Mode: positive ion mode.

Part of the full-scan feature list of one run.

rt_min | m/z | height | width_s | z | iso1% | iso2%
15.68 | 413.270 | 1.2e1 | 5 | - | - | -
15.69 | 534.505 | 2.6e1 | 11 | - | - | -
15.69 | 616.581 | 2.0e1 | 8 | - | - | -
15.69 | 527.543 | 1.6e1 | 5 | - | - | -
15.69 | 576.546 | 4.4e1 | 5 | - | - | -
15.69 | 170.096 | 1.7e1 | 5 | - | - | -
15.69 | 626.559 | 1.6e1 | 3 | - | - | -
15.69 | 556.570 | 1.5e1 | 3 | - | - | -
15.69 | 928.235 | 1.2e1 | 3 | - | - | -
15.70 | 662.666 | 3.0e1 | 6 | - | - | -
15.70 | 648.639 | 2.9e1 | 4 | - | - | -
15.70 | 520.496 | 2.3e1 | 4 | - | - | -
15.70 | 140.961 | 1.5e1 | 4 | - | - | -
15.70 | 631.599 | 1.4e1 | 7 | - | - | -
15.70 | 675.651 | 1.3e1 | 5 | - | - | -
15.71 | 365.271 | 2.7e1 | 5 | - | - | -
15.71 | 570.594 | 2.0e1 | 6 | - | - | -
15.71 | 117.964 | 1.2e1 | 5 | - | - | -
15.72 | 538.530 | 5.0e1 | 9 | - | - | -
15.72 | 582.596 | 3.4e1 | 3 | - | - | -
15.72 | 759.498 | 2.1e1 | 4 | - | - | -
15.72 | 555.575 | 2.0e1 | 8 | - | - | -
15.72 | 313.917 | 1.4e1 | 4 | - | - | -
15.72 | 109.519 | 7.1e0 | 4 | - | - | -
15.73 | 758.484 | 5.0e1 | 4 | - | - | -
15.73 | 365.268 | 4.0e1 | 5 | - | - | -
15.73 | 564.547 | 3.9e1 | 2 | - | - | -
15.73 | 618.603 | 3.5e1 | 7 | - | - | -
15.73 | 113.966 | 1.1e1 | 5 | - | - | -
15.74 | 536.523 | 3.6e1 | 8 | - | - | -
15.74 | 600.551 | 2.3e1 | 9 | - | - | -
15.74 | 593.569 | 2.3e1 | 6 | - | - | -
15.74 | 575.530 | 2.1e1 | 6 | - | - | -
15.74 | 651.649 | 1.7e1 | 4 | - | - | -
15.75 | 550.532 | 5.0e1 | 17 | - | - | -
15.75 | 606.602 | 4.6e1 | 8 | - | - | -
15.75 | 786.510 | 3.4e1 | 5 | - | - | -
15.75 | 609.626 | 1.9e1 | 3 | - | - | -
15.75 | 546.496 | 1.8e1 | 9 | - | - | -
15.75 | 622.621 | 4.4e1 | 12 | - | - | -
15.75 | 678.671 | 2.3e1 | 8 | - | - | -
15.75 | 508.493 | 2.2e1 | 4 | - | - | -
15.75 | 654.591 | 1.2e1 | 3 | - | - | -
15.75 | 556.492 | 1.2e1 | 7 | - | - | -
15.75 | 105.957 | 1.1e1 | 13 | - | - | -
15.76 | 928.238 | 2.3e1 | 4 | - | - | -
15.76 | 506.464 | 1.7e1 | 3 | - | - | -
15.76 | 137.965 | 1.4e1 | 7 | - | - | -
15.76 | 587.523 | 1.3e1 | 4 | - | - | -
15.77 | 568.579 | 3.8e1 | 13 | - | - | -
15.77 | 186.983 | 3.5e1 | 9 | - | - | -
15.77 | 581.581 | 1.9e1 | 4 | - | - | -
15.77 | 558.501 | 1.9e1 | 5 | - | - | -
15.77 | 572.514 | 1.7e1 | 5 | - | - | -
15.77 | 115.960 | 1.7e1 | 5 | - | - | -
15.77 | 103.964 | 1.4e1 | 4 | - | - | -
15.77 | 493.152 | 8.1e0 | 3 | - | - | -
15.78 | 554.562 | 4.0e1 | 4 | - | - | -
15.78 | 588.543 | 3.0e1 | 5 | - | - | -
15.78 | 339.339 | 2.5e1 | 6 | - | - | -
15.78 | 666.672 | 2.5e1 | 7 | - | - | -
15.78 | 644.611 | 2.3e1 | 5 | - | - | -
15.78 | 103.957 | 2.3e1 | 6 | - | - | -
15.78 | 391.288 | 1.9e1 | 7 | - | - | -
15.78 | 257.252 | 1.4e1 | 4 | - | - | -
15.78 | 302.898 | 1.1e1 | 9 | - | - | -
15.79 | 223.991 | 4.6e1 | 17 | - | - | -
15.79 | 632.609 | 3.6e1 | 6 | - | - | -
15.79 | 579.558 | 3.2e1 | 7 | - | - | -
15.79 | 145.956 | 2.9e1 | 6 | - | - | -
15.79 | 715.186 | 2.8e1 | 7 | - | - | -
15.79 | 399.218 | 2.7e1 | 5 | - | - | -
15.79 | 510.501 | 2.6e1 | 10 | - | - | -
15.79 | 356.192 | 2.5e1 | 4 | - | - | -
15.79 | 609.618 | 2.5e1 | 4 | - | - | -
15.79 | 526.529 | 2.4e1 | 6 | - | - | -
15.79 | 619.613 | 2.0e1 | 3 | - | - | -
15.79 | 142.990 | 1.9e1 | 4 | - | - | -
15.79 | 672.645 | 1.8e1 | 11 | - | - | -
15.79 | 136.021 | 1.4e1 | 9 | - | - | -
15.80 | 580.573 | 4.7e1 | 3 | - | - | -
15.80 | 146.983 | 3.0e1 | 6 | - | - | -
15.80 | 647.622 | 1.8e1 | 4 | - | - | -
15.80 | 535.511 | 1.8e1 | 7 | - | - | -
15.80 | 100.956 | 1.4e1 | 6 | - | - | -
15.80 | 578.569 | 5.0e1 | 4 | - | - | -
15.80 | 413.258 | 2.5e1 | 5 | - | - | -
15.80 | 589.546 | 2.2e1 | 2 | - | - | -
15.80 | 138.976 | 1.8e1 | 4 | - | - | -
15.80 | 655.581 | 9.1e0 | 5 | - | - | -
15.81 | 546.509 | 3.0e1 | 5 | - | - | -
15.81 | 284.907 | 2.9e1 | 6 | - | - | -
15.81 | 101.006 | 1.4e1 | 6 | - | - | -
15.82 | 574.522 | 2.8e1 | 5 | - | - | -
15.82 | 149.028 | 1.3e1 | 4 | - | - | -
15.83 | 565.546 | 3.0e1 | 3 | - | - | -
15.83 | 634.629 | 2.9e1 | 4 | - | - | -
15.83 | 496.488 | 2.0e1 | 6 | - | - | -
15.84 | 580.567 | 5.9e1 | 3 | - | - | -
15.84 | 540.546 | 4.1e1 | 19 | - | - | -
15.84 | 662.651 | 3.2e1 | 6 | - | - | -
15.84 | 245.880 | 3.0e1 | 5 | - | - | -
15.84 | 597.583 | 1.1e1 | 5 | - | - | -
15.85 | 564.551 | 5.3e1 | 7 | - | - | -
15.85 | 582.602 | 3.6e1 | 5 | - | - | -
15.85 | 562.534 | 3.3e1 | 11 | - | - | -
15.85 | 534.497 | 2.5e1 | 3 | - | - | -
15.85 | 698.662 | 1.7e1 | 4 | - | - | -
15.85 | 559.498 | 1.4e1 | 5 | - | - | -
15.86 | 554.574 | 4.4e1 | 5 | - | - | -
15.86 | 602.554 | 3.5e1 | 5 | - | - | -
15.86 | 618.601 | 3.2e1 | 8 | - | - | -
15.86 | 567.578 | 2.7e1 | 6 | - | - | -
15.86 | 512.511 | 2.1e1 | 7 | - | - | -
15.86 | 470.474 | 9.1e0 | 7 | - | - | -
15.86 | 578.558 | 5.4e1 | 6 | - | - | -
15.86 | 566.564 | 4.9e1 | 15 | - | - | -
15.86 | 624.633 | 2.9e1 | 7 | - | - | -
15.86 | 573.509 | 1.6e1 | 10 | - | - | -
15.87 | 592.569 | 4.5e1 | 5 | 1 | 56 | -
15.87 | 141.956 | 2.0e1 | 5 | - | - | -
15.87 | 482.465 | 1.9e1 | 5 | - | - | -
15.87 | 665.675 | 1.7e1 | 4 | - | - | -
15.88 | 588.539 | 3.2e1 | 4 | - | - | -
15.88 | 652.659 | 3.2e1 | 5 | - | - | -
15.88 | 658.623 | 2.7e1 | 6 | - | - | -
15.88 | 286.910 | 1.8e1 | 5 | - | - | -
15.88 | 101.007 | 1.7e1 | 4 | - | - | -
15.88 | 407.338 | 1.6e1 | 8 | - | - | -
15.88 | 102.078 | 1.5e1 | 5 | - | - | -
15.89 | 538.538 | 3.4e1 | 3 | - | - | -
15.89 | 633.607 | 2.1e1 | 6 | - | - | -
15.89 | 585.513 | 1.5e1 | 6 | - | - | -
15.89 | 341.190 | 1.5e1 | 5 | - | - | -
15.90 | 182.966 | 4.7e1 | 12 | - | - | -
15.90 | 510.499 | 3.4e1 | 6 | - | - | -
15.90 | 498.501 | 2.7e1 | 13 | - | - | -
15.90 | 676.661 | 2.6e1 | 6 | - | - | -
15.90 | 928.231 | 1.7e1 | 7 | - | - | -
15.90 | 468.467 | 1.6e1 | 4 | - | - | -
15.90 | 689.689 | 1.6e1 | 4 | - | - | -
15.90 | 100.955 | 6.5e0 | 5 | - | - | -
15.91 | 384.343 | 2.0e1 | 7 | - | - | -
15.91 | 509.488 | 1.9e1 | 8 | - | - | -
15.91 | 494.467 | 1.5e1 | 5 | - | - | -
15.91 | 301.145 | 1.3e1 | 4 | - | - | -
15.91 | 610.620 | 3.3e1 | 4 | - | - | -
15.91 | 112.517 | 3.2e1 | 12 | - | - | -
15.91 | 413.269 | 2.5e1 | 6 | - | - | -
15.91 | 241.891 | 1.2e1 | 3 | - | - | -
15.91 | 504.440 | 1.2e1 | 6 | - | - | -
15.91 | 124.084 | 9.1e0 | 4 | - | - | -
15.92 | 662.667 | 3.0e1 | 5 | - | - | -
15.92 | 635.613 | 2.2e1 | 4 | - | - | -
15.92 | 656.618 | 2.2e1 | 6 | - | - | -
15.93 | 243.887 | 5.1e1 | 18 | - | - | -
15.93 | 554.561 | 4.0e1 | 6 | - | - | -
15.93 | 524.522 | 3.1e1 | 4 | - | - | -
15.93 | 339.340 | 2.2e1 | 14 | - | - | -
15.93 | 561.518 | 2.1e1 | 4 | - | - | -
15.93 | 710.683 | 1.1e1 | 5 | - | - | -
15.93 | 183.962 | 8.1e0 | 5 | - | - | -
15.94 | 576.543 | 3.9e1 | 19 | - | - | -
15.94 | 602.574 | 3.2e1 | 7 | - | - | -
15.94 | 637.645 | 2.5e1 | 3 | - | - | -
15.94 | 284.908 | 2.4e1 | 4 | - | - | -
15.94 | 603.576 | 2.2e1 | 7 | - | - | -
15.94 | 563.533 | 2.1e1 | 5 | - | - | -
15.94 | 661.630 | 1.6e1 | 5 | - | - | -
15.94 | 718.714 | 1.5e1 | 6 | - | - | -
15.95 | 594.596 | 5.3e1 | 7 | 1 | 36 | -
15.95 | 636.627 | 3.1e1 | 4 | - | - | -
15.95 | 664.668 | 2.5e1 | 4 | - | - | -
15.95 | 528.550 | 1.6e1 | 4 | - | - | -
15.95 | 698.655 | 1.3e1 | 4 | - | - | -
15.95 | 464.421 | 1.2e1 | 4 | - | - | -
15.95 | 355.291 | 9.1e0 | 5 | - | - | -
15.95 | 478.437 | 8.1e0 | 3 | - | - | -
15.96 | 604.579 | 4.3e1 | 18 | - | - | -
15.96 | 622.628 | 4.0e1 | 13 | - | - | -
15.96 | 577.552 | 2.8e1 | 4 | - | - | -
15.96 | 677.670 | 2.0e1 | 4 | - | - | -
15.97 | 568.587 | 4.7e1 | 7 | - | - | -
15.97 | 590.562 | 4.4e1 | 4 | - | - | -
15.97 | 632.605 | 3.8e1 | 9 | - | - | -
15.97 | 551.522 | 2.9e1 | 9 | - | - | -
15.97 | 686.666 | 1.9e1 | 4 | - | - | -
15.97 | 663.663 | 1.7e1 | 6 | - | - | -
15.97 | 707.489 | 1.6e1 | 3 | - | - | -
15.97 | 497.486 | 1.0e1 | 5 | - | - | -
15.97 | 606.600 | 5.9e1 | 13 | - | - | -
15.97 | 550.532 | 4.8e1 | 7 | - | - | -
15.97 | 522.503 | 3.0e1 | 11 | - | - | -
15.97 | 629.579 | 1.8e1 | 5 | - | - | -
15.97 | 525.515 | 1.5e1 | 5 | - | - | -
15.98 | 553.555 | 3.4e1 | 4 | - | - | -
15.98 | 588.552 | 2.9e1 | 8 | - | - | -
15.98 | 542.568 | 1.8e1 | 6 | - | - | -
15.99 | 662.645 | 4.0e1 | 5 | - | - | -
15.99 | 670.612 | 2.4e1 | 2 | - | - | -
15.99 | 688.691 | 2.3e1 | 4 | - | - | -
15.99 | 170.102 | 1.4e1 | 4 | - | - | -
16.00 | 140.998 | 4.2e1 | 11 | - | - | -
16.00 | 618.591 | 4.0e1 | 12 | - | - | -
16.00 | 574.540 | 3.0e1 | 3 | - | - | -
16.00 | 539.542 | 2.2e1 | 4 | - | - | -
16.00 | 514.528 | 1.7e1 | 6 | - | - | -
16.00 | 693.684 | 1.4e1 | 4 | - | - | -
16.01 | 665.378 | 3.2e1 | 3 | - | - | -
16.01 | 610.626 | 3.0e1 | 8 | - | - | -
16.01 | 751.505 | 9.1e0 | 5 | - | - | -
16.02 | 566.568 | 5.3e1 | 4 | - | - | -
16.02 | 580.581 | 5.1e1 | 25 | - | - | -
16.02 | 606.587 | 4.9e1 | 6 | - | - | -
16.02 | 184.989 | 4.8e1 | 14 | - | - | -
16.02 | 582.586 | 4.0e1 | 6 | - | - | -
16.02 | 310.016 | 2.8e1 | 4 | - | - | -
16.02 | 492.262 | 2.1e1 | 5 | - | - | -
16.02 | 597.616 | 1.8e1 | 10 | - | - | -
16.02 | 570.488 | 1.7e1 | 5 | - | - | -
16.02 | 409.254 | 1.6e1 | 3 | - | - | -
16.02 | 382.317 | 7.1e0 | 4 | - | - | -
16.02 | 602.561 | 3.7e1 | 5 | - | - | -
16.02 | 650.650 | 3.6e1 | 12 | - | - | -
16.02 | 332.294 | 3.6e1 | 4 | - | - | -
16.02 | 600.545 | 2.5e1 | 3 | - | - | -
16.02 | 549.523 | 1.4e1 | 5 | - | - | -
16.02 | 529.428 | 1.1e1 | 6 | - | - | -
16.02 | 114.019 | 9.1e0 | 3 | - | - | -
16.03 | 578.558 | 5.3e1 | 11 | - | - | -
16.03 | 582.597 | 5.1e1 | 5 | - | - | -
16.03 | 568.574 | 3.9e1 | 3 | - | - | -
16.03 | 275.276 | 3.3e1 | 5 | - | - | -
16.03 | 658.606 | 2.2e1 | 4 | - | - | -
16.03 | 365.114 | 7.1e0 | 7 | - | - | -
16.04 | 579.578 | 2.7e1 | 4 | - | - | -
16.04 | 245.884 | 2.3e1 | 8 | - | - | -
16.04 | 645.605 | 2.1e1 | 5 | - | - | -
16.04 | 569.589 | 2.1e1 | 7 | - | - | -
16.04 | 535.507 | 1.7e1 | 11 | - | - | -
16.04 | 466.424 | 1.4e1 | 5 | - | - | -
16.04 | 691.703 | 1.3e1 | 7 | - | - | -
16.04 | 484.471 | 1.3e1 | 5 | - | - | -
16.04 | 718.708 | 1.3e1 | 5 | - | - | -
16.04 | 813.191 | 7.1e0 | 7 | - | - | -
16.05 | 103.957 | 2.9e1 | 7 | - | - | -
16.05 | 652.671 | 2.5e1 | 5 | - | - | -
16.05 | 539.516 | 2.4e1 | 6 | - | - | -
16.05 | 690.683 | 2.2e1 | 5 | - | - | -
16.05 | 100.009 | 2.1e1 | 5 | - | - | -
16.05 | 694.705 | 1.6e1 | 4 | - | - | -
16.06 | 636.650 | 3.5e1 | 13 | - | - | -
16.07 | 594.593 | 4.9e1 | 4 | - | - | -
16.07 | 562.526 | 3.6e1 | 5 | - | - | -
16.08 | 590.563 | 4.5e1 | 33 | - | - | -
16.08 | 632.615 | 3.8e1 | 3 | - | - | -
16.08 | 142.990 | 1.6e1 | 4 | - | - | -
16.08 | 524.515 | 3.6e1 | 7 | - | - | -
16.08 | 101.009 | 1.4e1 | 18 | - | - | -
16.08 | 453.783 | 1.3e1 | 7 | - | - | -
16.08 | 470.480 | 9.1e0 | 4 | - | - | -
16.09 | 566.568 | 5.6e1 | 5 | - | - | -
16.09 | 182.962 | 4.5e1 | 9 | - | - | -
16.09 | 634.623 | 3.4e1 | 4 | - | - | -
16.09 | 616.579 | 3.4e1 | 12 | - | - | -
16.09 | 563.534 | 3.0e1 | 5 | - | - | -
16.09 | 182.189 | 2.3e1 | 7 | - | - | -
16.09 | 112.088 | 1.7e1 | 8 | - | - | -
16.10 | 566.558 | 5.0e1 | 5 | - | - | -
16.10 | 610.618 | 3.0e1 | 5 | - | - | -
16.10 | 704.672 | 1.7e1 | 4 | - | - | -
16.11 | 564.547 | 4.7e1 | 9 | - | - | -
16.11 | 631.593 | 2.8e1 | 5 | - | - | -
16.11 | 284.912 | 2.5e1 | 8 | - | - | -
16.11 | 746.741 | 1.3e1 | 5 | - | - | -
16.11 | 525.537 | 1.2e1 | 6 | - | - | -
16.11 | 170.100 | 1.1e1 | 10 | - | - | -
16.11 | 701.704 | 7.1e0 | 6 | - | - | -
16.12 | 645.614 | 2.2e1 | 5 | - | - | -
16.12 | 542.569 | 1.8e1 | 5 | - | - | -
16.12 | 637.626 | 1.6e1 | 4 | - | - | -
16.12 | 138.973 | 1.2e1 | 3 | - | - | -
16.13 | 576.547 | 4.3e1 | 13 | - | - | -
16.13 | 617.572 | 2.0e1 | 3 | - | - | -
16.13 | 587.525 | 1.9e1 | 10 | - | - | -
16.13 | 510.493 | 3.0e1 | 11 | - | - | -
16.13 | 660.628 | 2.4e1 | 4 | - | - | -
16.13 | 609.620 | 2.3e1 | 4 | - | - | -
16.13 | 494.463 | 2.3e1 | 3 | - | - | -
16.13 | 614.550 | 2.2e1 | 4 | - | - | -
16.13 | 696.636 | 7.1e0 | 5 | - | - | -
16.14 | 223.988 | 2.9e1 | 5 | - | - | -
16.14 | 630.601 | 2.8e1 | 5 | - | - | -
16.14 | 644.611 | 2.5e1 | 5 | - | - | -
16.14 | 577.537 | 2.5e1 | 5 | - | - | -
16.14 | 539.530 | 1.9e1 | 4 | - | - | -
16.14 | 521.481 | 1.1e1 | 5 | - | - | -
16.15 | 552.558 | 3.7e1 | 4 | - | - | -
16.15 | 506.477 | 1.5e1 | 12 | - | - | -
16.15 | 105.954 | 1.1e1 | 4 | - | - | -
16.16 | 606.595 | 5.3e1 | 13 | - | - | -
16.16 | 182.969 | 3.0e1 | 5 | - | - | -
16.16 | 548.517 | 3.0e1 | 4 | - | - | -
16.16 | 602.567 | 2.7e1 | 3 | - | - | -
16.16 | 586.520 | 2.0e1 | 12 | - | - | -
16.16 | 217.104 | 1.8e1 | 4 | - | - | -
16.16 | 561.498 | 1.5e1 | 5 | - | - | -
16.16 | 570.594 | 1.5e1 | 5 | - | - | -
16.17 | 550.535 | 3.7e1 | 5 | - | - | -
16.17 | 579.574 | 3.6e1 | 5 | - | - | -
16.17 | 228.201 | 3.4e1 | 4 | - | - | -
16.17 | 589.548 | 3.1e1 | 6 | - | - | -
16.17 | 406.334 | 3.0e1 | 7 | - | - | -
16.17 | 660.643 | 2.7e1 | 2 | - | - | -
16.17 | 251.198 | 2.7e1 | 4 | - | - | -
16.17 | 565.550 | 2.4e1 | 4 | - | - | -
16.17 | 252.227 | 1.8e1 | 3 | - | - | -
16.17 | 110.020 | 1.6e1 | 5 | - | - | -
16.17 | 101.510 | 1.3e1 | 5 | - | - | -
16.18 | 113.017 | 1.9e1 | 11 | - | - | -
16.18 | 690.696 | 1.6e1 | 9 | - | - | -
16.19 | 103.958 | 2.9e1 | 5 | - | - | -
16.19 | 254.246 | 2.5e1 | 4 | - | - | -
16.19 | 140.993 | 2.5e1 | 3 | - | - | -
16.19 | 742.693 | 1.2e1 | 5 | - | - | -
16.19 | 691.703 | 2.1e1 | 4 | - | - | -
16.19 | 598.633 | 1.8e1 | 4 | - | - | -
16.19 | 633.616 | 1.7e1 | 3 | - | - | -
16.19 | 716.700 | 1.5e1 | 3 | - | - | -
16.20 | 601.540 | 1.5e1 | 3 | - | - | -
16.20 | 147.934 | 1.1e1 | 5 | - | - | -
16.20 | 730.715 | 1.0e1 | 6 | - | - | -
16.21 | 146.983 | 4.2e1 | 16 | - | - | -
16.21 | 632.620 | 3.4e1 | 8 | - | - | -
16.21 | 617.589 | 2.2e1 | 3 | - | - | -
16.21 | 678.668 | 1.9e1 | 5 | - | - | -
16.22 | 566.561 | 4.5e1 | 3 | - | - | -
16.22 | 562.528 | 3.1e1 | 5 | - | - | -
16.22 | 619.597 | 2.4e1 | 6 | - | - | -
16.23 | 706.719 | 1.7e1 | 6 | - | - | -
16.23 | 140.961 | 1.2e1 | 3 | - | - | -
16.23 | 157.083 | 1.1e1 | 7 | - | - | -
16.24 | 538.528 | 3.6e1 | 4 | - | - | -
16.24 | 644.597 | 3.1e1 | 7 | - | - | -
16.24 | 705.694 | 1.5e1 | 6 | - | - | -
16.24 | 519.457 | 1.0e1 | 5 | - | - | -
16.24 | 592.570 | 5.0e1 | 4 | - | - | -
16.24 | 608.610 | 4.8e1 | 8 | - | - | -
16.24 | 607.605 | 2.8e1 | 5 | - | - | -
16.24 | 524.516 | 2.5e1 | 3 | - | - | -
16.24 | 359.241 | 7.8e0 | 3 | - | - | -
16.25 | 604.576 | 4.4e1 | 6 | - | - | -
16.25 | 143.963 | 4.0e1 | 10 | - | - | -
16.25 | 554.570 | 3.7e1 | 9 | - | - | -
16.25 | 443.336 | 1.7e1 | 10 | - | - | -
16.26 | 646.633 | 3.7e1 | 5 | - | - | -
16.26 | 653.127 | 2.1e1 | 2 | - | - | -
16.27 | 594.595 | 4.3e1 | 14 | - | - | -
16.27 | 579.565 | 2.6e1 | 6 | - | - | -
16.27 | 546.505 | 2.3e1 | 7 | - | - | -
16.27 | 603.569 | 2.2e1 | 3 | - | - | -
16.27 | 577.537 | 2.1e1 | 2 | - | - | -
16.27 | 639.560 | 1.6e1 | 5 | - | - | -
16.27 | 699.638 | 1.4e1 | 6 | - | - | -
16.27 | 661.212 | 9.1e0 | 4 | - | - | -
16.28 | 566.556 | 4.9e1 | 5 | - | - | -
16.28 | 650.661 | 3.0e1 | 7 | - | - | -
16.28 | 602.569 | 2.7e1 | 4 | - | - | -
16.28 | 124.092 | 1.2e1 | 5 | - | - | -
16.29 | 596.605 | 4.1e1 | 4 | - | - | -
16.29 | 623.620 | 2.4e1 | 7 | - | - | -
16.29 | 563.530 | 2.2e1 | 7 | - | - | -
16.29 | 494.821 | 8.1e0 | 4 | - | - | -
16.29 | 716.214 | 7.3e0 | 4 | - | - | -
16.30 | 554.578 | 3.5e1 | 5 | - | - | -
16.30 | 103.957 | 3.0e1 | 12 | - | - | -
16.30 | 522.500 | 2.7e1 | 8 | - | - | -
16.30 | 649.627 | 2.3e1 | 6 | - | - | -
16.30 | 656.614 | 2.3e1 | 6 | - | - | -
16.30 | 676.666 | 2.2e1 | 10 | - | - | -
16.30 | 570.465 | 1.9e1 | 6 | - | - | -
16.30 | 284.915 | 1.7e1 | 4 | - | - | -
16.30 | 612.647 | 1.5e1 | 8 | - | - | -
16.30 | 143.961 | 4.6e1 | 12 | - | - | -
16.30 | 184.986 | 4.3e1 | 6 | - | - | -
16.30 | 622.616 | 3.2e1 | 3 | - | - | -
16.30 | 574.529 | 3.0e1 | 8 | - | - | -
16.30 | 182.967 | 2.8e1 | 8 | - | - | -
16.30 | 672.644 | 1.5e1 | 5 | - | - | -
16.31 | 566.567 | 4.8e1 | 7 | - | - | -
16.31 | 646.626 | 2.7e1 | 9 | - | - | -
16.31 | 136.024 | 1.7e1 | 9 | - | - | -
16.31 | 215.122 | 1.4e1 | 4 | - | - | -
16.32 | 636.638 | 3.3e1 | 4 | - | - | -
16.32 | 595.594 | 2.4e1 | 9 | - | - | -
16.32 | 560.516 | 2.1e1 | 6 | - | - | -
16.32 | 605.580 | 2.0e1 | 4 | - | - | -
16.32 | 112.085 | 1.5e1 | 8 | - | - | -
16.32 | 147.939 | 1.5e1 | 4 | - | - | -
16.32 | 115.971 | 8.1e0 | 6 | - | - | -
